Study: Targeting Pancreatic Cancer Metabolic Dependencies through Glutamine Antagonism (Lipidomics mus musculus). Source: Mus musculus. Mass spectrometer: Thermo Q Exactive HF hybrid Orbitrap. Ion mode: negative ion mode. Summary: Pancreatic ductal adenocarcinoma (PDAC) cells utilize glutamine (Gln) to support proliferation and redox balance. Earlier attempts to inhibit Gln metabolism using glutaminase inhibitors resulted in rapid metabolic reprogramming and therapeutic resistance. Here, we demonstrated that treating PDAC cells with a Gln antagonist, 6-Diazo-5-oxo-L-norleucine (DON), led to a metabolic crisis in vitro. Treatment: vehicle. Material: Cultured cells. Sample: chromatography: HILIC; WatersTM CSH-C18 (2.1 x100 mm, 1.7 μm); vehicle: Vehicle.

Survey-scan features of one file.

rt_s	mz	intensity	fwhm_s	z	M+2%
996	694.6362	1.0e6	6	1	11
996	648.6306	3.5e5	6	1	-
996	732.6631	2.0e5	6	1	70
996	808.6138	1.8e5	6	1	-
996	680.6207	1.4e5	6	-	-
996	692.6569	1.2e5	6	1	-
996	740.6415	1.1e5	4	1	-
998	1399.9651	3.5e5	7	1	40
998	1373.9493	1.2e5	6	1	50
998	1421.9481	7.5e4	7	1	57
1001	1425.9824	1.6e5	6	1	36
1006	713.6425	7.0e5	5	1	12
1006	710.6681	5.5e5	5	1	13
1006	686.6235	2.7e5	5	1	30
1006	794.6233	2.3e5	5	1	16
1006	696.6524	1.5e5	5	1	-
1010	725.6427	9.9e4	6	1	-
1014	1427.9983	2.8e5	7	1	41
1014	619.4623	2.1e5	47	1	5
1014	1401.9819	1.7e5	5	1	39
1014	780.5681	1.0e5	66	1	19
1015	777.5936	1.3e5	52	-	-
1023	739.6584	2.2e5	5	1	12
1023	736.6839	1.4e5	5	1	-
1023	712.6394	7.6e4	5	1	29
1029	823.6177	9.0e4	95	-	-
1029	778.5963	7.6e4	60	-	-
1030	1430.0140	9.2e4	5	1	43
1030	1456.0295	8.1e4	7	1	40
1032	822.6154	1.6e5	93	-	-
1043	805.6251	7.4e4	70	1	-
1052	820.6434	2.1e5	52	1	-
1058	819.6408	3.4e5	53	-	-
1071	909.7779	3.4e5	5	1	17
1083	391.2888	2.2e6	229	-	-
1083	849.6331	9.1e4	52	-	-
1090	937.8093	9.5e5	6	1	21
1090	940.7835	1.5e5	6	1	26
1090	913.7650	1.1e5	6	1	-
1090	923.7939	8.9e4	6	1	-
1091	393.2850	1.4e5	132	1	-
1102	891.6801	3.2e5	60	1	29
1103	392.2920	4.9e5	191	-	-
1106	965.8404	8.5e5	5	1	21
1106	968.8149	1.3e5	5	1	27
1106	941.7959	1.2e5	5	1	30
1120	993.8720	2.3e5	6	1	-
1123	933.7274	2.8e5	65	1	32
1124	506.3778	3.1e5	116	-	-
1124	464.3315	1.2e5	129	-	-
1124	1001.8079	9.6e4	74	1	36
1134	433.3356	5.7e5	100	-	-
1134	367.2441	1.4e5	207	-	-
1138	434.3392	1.4e5	92	-	-
1138	587.5083	9.0e4	148	-	-
1138	1115.8943	8.9e4	61	1	46
1138	615.5397	7.5e4	125	-	-
1172	389.9587	9.0e4	15	-	-
1172	389.9950	7.8e4	15	-	-
